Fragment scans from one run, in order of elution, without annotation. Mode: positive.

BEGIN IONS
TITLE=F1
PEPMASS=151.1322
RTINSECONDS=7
92.0591 25
101.0944 23
116.0580 21
118.0605 27
120.0806 64
121.0854 22
122.0960 25
132.0026 32
133.0116 22
134.0965 336
134.1455 23
135.1040 999
136.1078 99
151.1318 181
END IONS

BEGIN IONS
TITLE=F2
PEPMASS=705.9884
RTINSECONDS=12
154.9437 130
226.9090 106
345.8081 93
357.0224 95
393.9597 101
399.9590 104
430.9325 117
433.0627 99
487.7978 101
523.7729 93
570.8470 130
578.2171 91
580.3965 127
602.0092 121
631.4760 132
635.9348 125
644.0049 999
644.1113 101
645.0201 186
645.4403 117
646.0139 108
664.9788 108
END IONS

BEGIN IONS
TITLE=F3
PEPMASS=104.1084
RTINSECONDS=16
104.1066 999
104.1325 111
104.1569 48
END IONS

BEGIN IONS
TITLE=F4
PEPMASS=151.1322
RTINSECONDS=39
94.0692 45
106.0656 46
107.0836 46
108.0806 37
109.0095 24
109.0303 57
118.0691 32
120.0812 112
130.9629 50
132.0035 61
134.0966 194
134.9395 54
135.0274 48
135.1046 999
135.8914 30
136.1091 92
137.0429 41
145.0204 50
148.1067 52
148.1237 42
151.1303 302
END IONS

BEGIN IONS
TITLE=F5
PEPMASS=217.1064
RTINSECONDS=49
105.0320 123
113.9599 123
121.0043 178
125.9891 86
128.9867 107
147.9639 64
155.0106 80
155.0527 112
175.0110 91
177.0044 148
186.1267 159
187.1190 82
194.9934 112
197.0115 137
198.1854 112
201.9416 162
217.1038 999
END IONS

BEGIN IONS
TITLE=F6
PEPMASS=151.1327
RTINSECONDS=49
91.0517 55
93.0643 64
106.0625 59
107.0485 103
119.0616 41
120.0805 88
121.0871 64
122.0508 55
128.0237 70
132.0040 160
134.0968 354
134.9257 74
134.9419 41
135.1037 999
136.0701 38
136.1085 178
137.1541 40
151.1319 273
END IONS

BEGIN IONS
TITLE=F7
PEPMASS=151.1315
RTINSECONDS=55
96.0172 71
96.0835 35
104.0458 50
105.0616 82
106.0051 72
111.0051 64
120.0783 71
122.0915 61
125.0816 76
132.0047 127
133.0827 72
134.0990 507
134.9928 60
135.1035 999
136.1077 217
137.1005 61
149.1161 33
151.1303 410
END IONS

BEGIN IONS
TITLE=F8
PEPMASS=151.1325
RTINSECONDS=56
93.0663 39
100.0406 55
103.0548 38
105.0320 31
105.0545 36
110.0071 86
110.9736 44
111.9906 36
120.0804 112
120.8905 26
122.0948 51
128.0166 45
128.9799 39
132.0044 111
133.0873 35
134.0957 295
135.1040 999
136.0748 50
136.1064 100
141.9690 45
151.1298 180
END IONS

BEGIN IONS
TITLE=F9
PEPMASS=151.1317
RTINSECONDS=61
97.9890 51
98.9864 64
104.0492 102
105.0667 64
106.0666 47
107.0877 82
108.0475 76
108.0723 86
108.9908 59
109.0843 87
113.9663 61
115.9572 56
120.0833 83
121.0700 75
121.0844 87
128.0233 48
129.0183 70
134.0602 91
134.0948 395
135.1036 999
136.1071 142
151.1298 124
END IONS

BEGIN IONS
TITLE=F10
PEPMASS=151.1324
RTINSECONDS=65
60.9737 23
95.0700 50
106.0584 46
108.0765 42
110.0096 45
119.0768 47
120.0801 251
121.0306 31
130.0376 64
132.0030 53
132.9610 28
134.0959 274
135.1042 999
136.0748 50
136.1067 101
137.1052 36
145.0444 32
148.1044 39
148.8658 21
149.0723 32
149.1161 34
151.1293 194
END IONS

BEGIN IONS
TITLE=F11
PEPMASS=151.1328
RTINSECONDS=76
88.0125 82
103.0589 86
104.8567 104
107.0733 91
109.0677 93
110.9715 129
115.9615 87
117.0700 77
120.0833 120
120.1499 42
121.0876 97
122.0992 87
128.9822 58
131.9988 98
134.0974 370
135.1044 999
135.1454 95
136.1042 230
148.1141 67
151.1324 432
END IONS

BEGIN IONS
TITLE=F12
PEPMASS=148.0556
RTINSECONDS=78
106.0042 96
106.0625 102
107.0095 102
116.9731 102
116.9968 140
124.0134 123
131.9235 51
132.0029 236
132.0241 128
133.0896 89
134.0966 423
134.1340 117
135.1031 999
136.1096 217
END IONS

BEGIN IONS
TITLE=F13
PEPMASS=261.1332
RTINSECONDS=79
100.9944 128
128.9890 178
131.0472 113
136.9234 124
140.9441 128
166.9805 109
171.0008 98
172.9818 159
178.0173 117
179.9664 109
189.9309 121
194.0451 134
199.8909 128
219.1108 214
220.1312 126
222.1793 90
229.0033 117
237.0323 98
237.1120 101
238.9451 90
259.2443 92
261.1320 999
END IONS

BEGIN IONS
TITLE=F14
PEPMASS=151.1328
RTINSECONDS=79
90.9777 94
108.0765 105
117.0571 88
121.0802 128
122.0944 128
131.0039 79
132.0007 182
133.0299 139
134.0959 494
135.1031 999
136.1052 250
151.1303 948
END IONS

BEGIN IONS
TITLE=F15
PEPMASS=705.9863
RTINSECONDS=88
337.1147 99
355.9178 115
364.9706 99
393.9638 97
407.9789 132
417.0248 115
434.9368 139
439.9400 101
497.0854 112
504.9075 117
506.9442 128
538.0107 99
578.0545 128
582.0199 161
582.1960 106
583.9885 130
602.0164 199
603.0428 106
624.4990 143
644.0101 999
645.0035 210
705.9833 210
END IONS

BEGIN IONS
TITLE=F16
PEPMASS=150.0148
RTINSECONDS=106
110.9694 92
112.9636 120
120.0801 76
124.0510 102
132.0031 202
133.0047 110
134.0959 392
135.1047 999
135.1709 45
135.8474 59
136.1037 298
148.0366 74
END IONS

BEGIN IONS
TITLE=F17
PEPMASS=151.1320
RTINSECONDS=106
105.0708 72
118.9834 73
119.0182 76
120.0795 130
122.0970 86
126.9694 41
132.0035 110
133.0069 96
133.0850 76
134.0968 317
134.9951 45
135.1035 999
136.1109 83
146.9923 96
151.1307 340
END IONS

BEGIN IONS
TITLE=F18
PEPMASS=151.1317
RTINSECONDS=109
60.9767 127
103.0507 117
106.0634 150
110.0138 177
110.0592 144
115.9572 99
120.0800 72
132.0028 37
132.9679 111
133.0023 97
134.0963 136
135.1040 999
136.1060 208
137.1051 101
138.9288 113
147.0357 123
148.1140 134
151.1311 535
END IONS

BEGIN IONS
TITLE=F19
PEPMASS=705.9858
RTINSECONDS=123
283.1034 109
369.0309 113
437.9344 97
439.4475 161
442.9631 107
446.2867 97
479.0421 115
501.0421 93
517.9274 101
529.5046 105
535.9538 115
542.0110 97
600.0842 101
602.0192 207
618.0106 103
642.0320 103
644.0115 999
644.9948 280
645.1370 105
646.0219 115
648.2394 111
705.9801 139
END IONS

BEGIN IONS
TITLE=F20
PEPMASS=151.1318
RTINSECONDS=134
110.0113 106
110.9736 128
118.0628 187
119.0714 126
120.0789 143
121.0963 106
122.0926 130
123.0908 116
128.9845 150
132.0074 278
133.0046 98
134.0965 826
135.1041 999
136.1072 126
137.0259 57
151.1305 684
END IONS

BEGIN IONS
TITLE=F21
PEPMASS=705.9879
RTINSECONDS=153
101.9547 84
107.9689 99
312.9362 107
374.0293 115
395.0428 80
465.2048 80
503.8839 107
505.1132 103
537.3093 97
547.9813 88
558.0104 78
560.0008 132
582.0131 155
585.1530 97
602.0165 168
641.3061 90
644.0073 999
645.0151 218
668.0126 90
681.8014 90
685.9702 92
705.9876 248
END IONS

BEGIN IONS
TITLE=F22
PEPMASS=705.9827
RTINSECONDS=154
284.9919 102
291.9821 107
296.9065 96
320.1309 105
351.8781 111
395.9453 92
403.3733 100
416.8786 109
495.9058 96
505.5338 92
556.5869 130
581.1593 115
602.0244 131
613.2801 102
622.0147 115
630.8861 107
644.0112 999
645.0181 205
657.9792 96
663.9912 107
690.9885 102
705.9820 248
END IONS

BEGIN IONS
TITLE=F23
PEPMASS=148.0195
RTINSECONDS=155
91.0517 164
106.0049 226
110.9799 203
112.9530 172
115.0290 250
120.0815 363
124.0105 250
128.9528 222
130.0081 187
130.9629 156
132.0028 379
133.9934 203
134.0961 917
135.1044 999
140.0312 230
146.0552 265
END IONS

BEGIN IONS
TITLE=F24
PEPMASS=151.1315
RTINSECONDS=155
120.0811 112
121.0832 66
122.0981 102
128.9912 71
129.0161 106
130.9584 87
132.0042 220
133.0850 85
134.0959 467
135.1040 999
135.9239 89
136.1073 334
137.0795 69
139.8217 96
148.1168 118
151.1308 195
END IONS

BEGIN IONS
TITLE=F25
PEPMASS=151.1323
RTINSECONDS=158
107.0713 76
110.0071 60
112.9552 60
117.0657 48
120.0845 98
122.0949 53
123.0158 64
129.0139 81
130.0104 51
132.0031 81
133.0001 82
133.8967 30
134.0957 236
135.0044 42
135.1038 999
136.1072 157
136.8909 39
136.9794 34
151.1315 304
END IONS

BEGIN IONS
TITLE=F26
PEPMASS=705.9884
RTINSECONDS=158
349.1137 99
349.4335 111
395.2923 95
406.9828 127
441.3731 105
459.2064 117
484.7787 95
508.5813 139
534.4394 103
537.8540 127
557.9590 103
562.5282 91
563.0004 93
582.0234 119
602.0198 212
619.1494 87
622.0056 139
623.8329 87
628.0303 97
643.2432 99
644.0175 999
645.0055 87
END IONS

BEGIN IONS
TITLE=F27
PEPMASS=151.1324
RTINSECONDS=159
115.0546 92
116.9344 55
116.9925 98
118.0583 75
119.9776 46
120.0757 89
122.0971 107
124.0155 57
128.0189 93
128.9867 64
132.0036 173
134.0960 327
135.1044 999
135.1257 113
135.1501 35
136.1070 321
136.1793 37
148.1165 64
151.1332 389
END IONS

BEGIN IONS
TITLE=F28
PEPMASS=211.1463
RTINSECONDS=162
97.9891 431
98.0614 539
109.0761 607
114.0982 157
125.9848 597
130.9995 480
138.1279 294
149.0093 362
154.0336 294
154.0738 999
155.9711 529
156.0731 343
158.9379 500
184.1420 382
186.9641 500
187.1247 578
187.9259 568
198.0831 627
204.9821 333
END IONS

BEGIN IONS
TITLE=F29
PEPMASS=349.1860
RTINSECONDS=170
130.9994 115
147.9494 108
193.9315 52
214.8688 77
225.0900 72
235.8970 68
236.9374 95
248.8782 72
250.9453 117
259.8375 138
261.9398 117
262.8908 111
266.0107 124
268.0204 91
271.9018 75
289.9419 81
304.1168 75
307.2554 66
347.4200 66
349.1833 999
END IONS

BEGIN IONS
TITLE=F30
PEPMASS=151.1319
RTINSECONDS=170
88.0144 116
94.0615 134
106.0687 101
110.0092 101
122.0619 90
122.0992 145
128.9890 65
132.0058 63
133.0115 103
133.0919 84
134.0961 598
134.9859 105
135.0229 99
135.1033 999
136.1076 233
139.0602 120
140.0642 78
151.1319 162
END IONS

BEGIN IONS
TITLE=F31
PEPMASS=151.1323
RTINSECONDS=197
95.0660 69
97.0105 75
104.0087 100
107.0747 109
108.0745 115
110.0114 98
111.0094 58
120.0786 186
121.0899 102
122.0180 111
122.0620 107
123.0071 73
131.9763 115
132.0060 193
133.0989 55
134.0958 592
134.9971 118
135.1044 999
136.1077 217
149.0603 86
151.1295 262
END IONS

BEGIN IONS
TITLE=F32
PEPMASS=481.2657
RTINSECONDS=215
120.9781 93
159.0307 85
170.9957 82
176.0685 77
194.8556 100
197.1291 87
202.9811 112
225.9359 97
226.9721 88
268.9075 85
301.0740 83
312.9611 73
328.0309 85
338.2706 103
375.9565 72
406.0881 98
419.9483 110
421.0012 118
422.0594 142
434.9496 67
444.0155 92
481.2591 999
END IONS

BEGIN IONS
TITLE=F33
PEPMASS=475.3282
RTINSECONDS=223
154.0062 140
174.9584 115
219.9984 99
225.0690 92
239.9305 122
267.1158 104
271.9903 187
286.0377 104
286.8730 95
290.9254 101
292.8737 106
299.9904 126
300.9771 174
319.0955 108
321.1928 97
346.1895 131
346.9897 129
363.1971 101
385.2275 104
413.2618 110
416.9476 99
475.3214 999
END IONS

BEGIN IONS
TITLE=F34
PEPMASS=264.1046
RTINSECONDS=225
119.0268 634
123.1151 624
137.0050 528
151.0496 605
154.0532 682
154.0689 576
158.0933 644
167.1065 576
190.0571 538
199.0545 682
201.1364 576
203.0433 644
207.0930 692
224.9436 548
227.0709 605
227.1129 615
228.0827 615
229.1208 692
230.0526 653
238.9450 567
244.0262 509
245.1341 999
END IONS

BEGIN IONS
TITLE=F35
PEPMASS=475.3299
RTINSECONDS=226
112.9932 81
155.8940 85
233.0476 92
239.9058 81
264.0666 78
283.0867 90
301.9826 119
307.1053 120
390.0706 97
391.0027 82
411.8915 78
419.0634 73
424.9957 78
433.2492 85
442.1175 85
452.5410 119
453.0559 81
457.1912 78
458.3026 82
472.5566 106
473.5695 84
475.3241 999
END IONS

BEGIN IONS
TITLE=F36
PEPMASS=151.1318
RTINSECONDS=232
105.0566 102
107.0754 65
120.0798 172
121.0832 89
122.0927 89
123.0732 89
124.0134 70
132.0036 121
134.0947 332
135.1045 999
136.1097 137
137.1822 41
148.1120 91
151.1284 271
END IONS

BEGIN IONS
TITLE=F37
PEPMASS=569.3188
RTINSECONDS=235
222.8980 100
267.1189 102
274.9724 116
283.0000 116
304.9993 188
329.0085 79
329.9767 88
334.9517 104
334.9844 127
373.1949 83
387.0112 97
389.0419 83
402.8822 102
406.9710 137
407.4529 125
430.9412 123
463.8933 107
490.9550 86
531.1368 114
535.8900 88
566.0884 81
569.3112 999
END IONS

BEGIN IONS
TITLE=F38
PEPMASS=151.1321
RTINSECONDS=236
50.9848 73
103.0206 99
106.0669 81
107.0466 68
108.0828 47
110.9727 71
115.0291 65
117.9265 59
120.0758 166
122.0964 58
126.9942 59
128.0235 108
128.9882 58
132.0029 281
134.0961 264
135.1044 999
136.1077 138
137.1775 52
138.1372 76
151.1300 406
END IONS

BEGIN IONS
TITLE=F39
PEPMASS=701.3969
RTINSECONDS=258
134.9998 92
149.0359 114
244.0512 108
270.8462 84
340.9735 128
359.9845 121
366.8552 95
387.8728 97
420.9153 112
465.5228 119
482.0963 86
506.4383 93
515.0467 105
525.8157 90
567.0261 115
575.5120 97
584.9703 125
609.9876 92
622.0311 147
644.0081 999
644.9985 130
701.3865 187
END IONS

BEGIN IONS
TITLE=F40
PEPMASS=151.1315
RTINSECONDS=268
94.0634 33
98.9666 34
102.0471 40
104.0064 49
106.0717 52
110.0196 39
115.0589 36
120.0827 160
122.0926 34
129.0206 36
132.0026 63
132.9978 31
134.0967 456
135.1047 999
135.1667 39
135.8335 35
136.1087 220
137.1077 43
151.1309 343
END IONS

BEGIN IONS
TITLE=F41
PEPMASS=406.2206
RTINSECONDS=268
127.0345 126
131.0038 116
164.9857 131
178.9666 122
183.0713 120
188.1004 150
222.9067 98
223.1385 111
223.9747 172
249.9248 120
263.0102 164
314.3390 137
338.2118 102
342.1835 188
356.0305 100
356.2633 120
359.2503 142
364.0018 107
366.1274 129
377.0182 137
385.0167 148
406.2165 999
END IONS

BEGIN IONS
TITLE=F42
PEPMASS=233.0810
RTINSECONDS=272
103.9396 113
112.9933 136
119.9624 107
128.9529 90
131.0017 105
143.0405 97
150.0605 121
154.9884 105
167.0551 97
167.9721 130
175.0690 115
176.9410 101
179.9931 158
191.9798 111
192.9378 117
193.9943 185
194.9250 127
202.0662 132
208.0737 146
209.9941 136
211.1221 109
233.0776 999
END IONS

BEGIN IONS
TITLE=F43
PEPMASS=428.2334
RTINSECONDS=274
182.9314 123
196.0296 143
213.9655 123
233.1328 159
255.9672 136
258.9305 139
267.9651 123
273.9403 163
295.1193 114
316.8528 132
359.9883 125
371.4322 103
373.8679 87
387.0032 161
403.1297 83
413.0517 121
417.3421 125
420.8623 163
423.8275 63
425.2176 98
426.3592 72
428.2311 999
END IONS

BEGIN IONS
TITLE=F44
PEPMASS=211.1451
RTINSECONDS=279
95.0117 105
100.9924 113
110.9737 97
122.9894 105
131.0017 103
132.9588 143
138.1302 81
140.9607 89
143.9966 137
153.0496 56
153.0791 123
158.9630 73
160.9918 70
168.0289 121
184.1420 109
193.0706 81
193.9981 72
194.1229 77
195.1252 119
211.1435 999
END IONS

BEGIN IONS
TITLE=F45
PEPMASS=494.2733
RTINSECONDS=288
133.0850 110
256.0563 95
262.9651 138
298.1630 174
299.2086 124
308.9567 160
320.0741 162
338.2010 110
339.2045 155
348.1550 131
362.9547 117
401.0306 105
410.9632 126
414.2660 122
416.2370 129
416.4766 165
446.0474 100
449.9227 141
474.4797 110
483.2825 172
491.7641 176
494.2672 999
END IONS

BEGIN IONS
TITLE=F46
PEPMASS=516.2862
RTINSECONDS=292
107.9670 109
221.1188 130
262.1204 111
277.9705 136
305.9837 140
315.0030 107
315.9821 124
342.1986 138
360.0866 138
378.9183 136
380.9510 142
424.9880 124
448.5183 116
455.4317 147
455.9883 159
463.0744 147
469.9347 126
483.0322 122
492.6984 128
505.7893 138
514.2895 111
516.2811 999
END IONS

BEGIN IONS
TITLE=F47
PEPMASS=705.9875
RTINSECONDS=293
253.1097 96
337.2685 103
365.1345 100
379.9301 116
425.2137 100
450.9578 114
467.9394 107
479.2213 107
560.8871 98
571.0998 119
571.3423 166
595.1613 128
613.8723 116
622.0799 103
631.8118 130
644.0119 999
645.0198 114
645.7445 146
648.5239 112
664.2483 130
673.4510 103
704.0082 96
END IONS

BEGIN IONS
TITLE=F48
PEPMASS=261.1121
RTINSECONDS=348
100.9925 86
109.0658 143
128.9891 126
154.9390 63
154.9910 95
162.0035 80
166.0587 137
166.9421 84
186.0808 145
194.9807 84
203.1429 74
219.1111 128
219.9455 185
219.9662 84
221.0301 189
222.1499 120
223.0437 139
223.9511 105
238.9484 99
242.2081 114
256.9618 116
261.1108 999
END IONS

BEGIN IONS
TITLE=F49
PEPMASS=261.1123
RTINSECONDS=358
133.9704 76
148.0003 57
173.1337 56
175.0269 87
177.0019 58
177.9033 61
179.9878 62
214.1227 73
215.9771 76
216.9920 61
218.9989 76
231.1376 63
234.9871 68
238.0324 70
239.0436 62
241.0788 60
245.1250 78
250.1169 72
255.8812 70
258.9561 58
259.1131 64
261.1108 999
END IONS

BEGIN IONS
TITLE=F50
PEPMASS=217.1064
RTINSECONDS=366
102.9883 130
112.0371 102
129.0366 116
157.9684 122
188.8246 52
193.0016 216
195.0002 85
197.0481 106
198.9412 122
200.1191 93
215.0003 72
217.1039 999
END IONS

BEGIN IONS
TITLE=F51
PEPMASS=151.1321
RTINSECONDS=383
93.0549 36
104.0087 24
105.0714 36
106.0667 27
107.0714 29
108.0891 36
116.0431 23
117.0563 29
118.9988 21
120.0803 182
121.0829 29
122.0942 54
132.0037 76
134.0960 415
135.1041 999
136.1085 125
137.1098 32
146.0242 22
151.1315 312
END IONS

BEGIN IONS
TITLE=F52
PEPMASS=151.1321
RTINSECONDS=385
92.9474 35
103.0509 33
106.0702 39
107.0693 36
110.0594 29
120.0802 152
122.0532 44
122.0972 42
132.0024 37
134.0960 573
135.1044 999
136.1084 122
136.9073 30
139.0628 25
146.9877 44
151.1317 278
END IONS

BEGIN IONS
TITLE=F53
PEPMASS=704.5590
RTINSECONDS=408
184.0665 140
285.9673 140
359.9356 140
360.3246 116
410.9917 142
431.9706 132
441.2898 132
452.9717 169
519.9047 132
531.8113 119
553.9520 129
559.1541 148
563.5393 198
566.5479 111
577.9690 121
604.8134 116
604.8575 127
625.9875 111
644.0098 999
645.0214 211
646.0177 127
664.0073 129
END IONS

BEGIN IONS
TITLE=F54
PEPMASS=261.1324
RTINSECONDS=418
105.0689 122
151.0741 134
178.9801 152
179.8945 88
188.0079 161
193.9234 95
194.0426 111
197.0510 88
218.9727 161
219.1288 97
219.9338 106
219.9544 180
221.9246 129
224.0584 168
228.1431 129
236.9163 106
238.9454 115
246.1296 125
254.9495 136
256.9650 141
257.9326 118
261.1292 999
END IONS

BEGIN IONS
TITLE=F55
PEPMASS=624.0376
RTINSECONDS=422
287.9460 22
289.9441 32
290.9271 21
331.9539 34
333.9492 27
351.9607 24
393.9689 63
395.9634 24
413.9742 27
415.9714 27
455.9851 37
475.9945 36
477.9867 46
540.0059 135
541.0083 20
558.0136 55
622.0291 999
624.0346 26
END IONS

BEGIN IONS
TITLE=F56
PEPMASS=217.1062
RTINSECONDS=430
128.9846 100
132.9819 136
135.0138 152
156.8847 98
177.0052 140
178.0123 80
179.9132 98
194.0925 100
200.2008 100
217.1046 999
END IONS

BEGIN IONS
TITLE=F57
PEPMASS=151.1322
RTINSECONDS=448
107.0714 30
119.0748 23
120.0812 58
121.0862 38
122.0951 38
134.0966 334
135.1042 999
136.1071 150
151.1301 173
END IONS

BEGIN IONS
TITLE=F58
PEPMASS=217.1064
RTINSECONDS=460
104.9486 101
131.0049 132
138.9689 80
150.9568 71
165.0013 113
168.9229 94
177.0074 132
183.0339 99
183.1173 104
194.9447 89
217.1046 999
END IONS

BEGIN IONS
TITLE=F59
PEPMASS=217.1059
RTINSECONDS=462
91.0519 70
100.9905 105
135.9264 144
139.0205 56
149.9534 111
151.9438 76
154.0337 62
170.0992 125
174.9955 84
177.0074 58
178.9855 80
192.9961 103
207.1363 119
215.1201 117
217.1042 999
END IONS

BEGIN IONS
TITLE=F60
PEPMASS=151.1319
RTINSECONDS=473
94.0674 28
95.0680 26
106.0667 53
107.0752 26
109.0907 31
119.0791 25
120.0809 156
121.0821 32
122.0932 24
123.0998 23
132.0837 25
134.0966 324
135.1047 999
136.0772 25
136.1066 120
148.1109 26
149.0215 23
151.1303 246
END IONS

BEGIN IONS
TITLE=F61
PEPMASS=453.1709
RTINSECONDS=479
149.0288 59
189.9421 54
209.1605 43
229.0759 50
244.9321 41
246.9045 50
280.8882 46
299.9667 43
312.9261 40
349.0211 52
350.0257 47
372.9722 48
395.1661 45
415.2594 48
421.4385 44
422.4810 73
428.4950 53
433.1711 55
433.3368 54
450.9115 44
451.3455 41
453.1659 999
END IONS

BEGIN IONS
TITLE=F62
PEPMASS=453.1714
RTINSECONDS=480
136.9306 60
172.1115 62
206.0350 70
211.0818 62
227.1732 69
249.9628 59
251.0527 69
280.0215 65
282.0233 120
293.0717 85
300.0529 96
323.2224 69
367.0728 64
378.9532 56
381.1181 58
381.2619 59
385.1382 59
415.1823 64
425.3369 80
438.1432 60
439.2020 71
453.1674 999
END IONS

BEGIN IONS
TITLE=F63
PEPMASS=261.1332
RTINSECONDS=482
135.9798 158
140.9891 182
144.9032 129
146.9973 166
152.0001 150
160.1143 145
161.0651 177
197.0118 145
198.9215 111
198.9496 145
203.1400 361
214.0209 119
219.0168 303
219.0904 195
221.9512 153
222.1825 158
224.9230 129
237.9465 169
242.1307 155
242.9985 132
259.1709 161
261.1317 999
END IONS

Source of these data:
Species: Veillonella oral taxon 158
Mass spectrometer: maXis
Material: biofilm extract
Data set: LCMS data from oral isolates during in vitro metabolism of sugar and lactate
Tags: oral bacteria
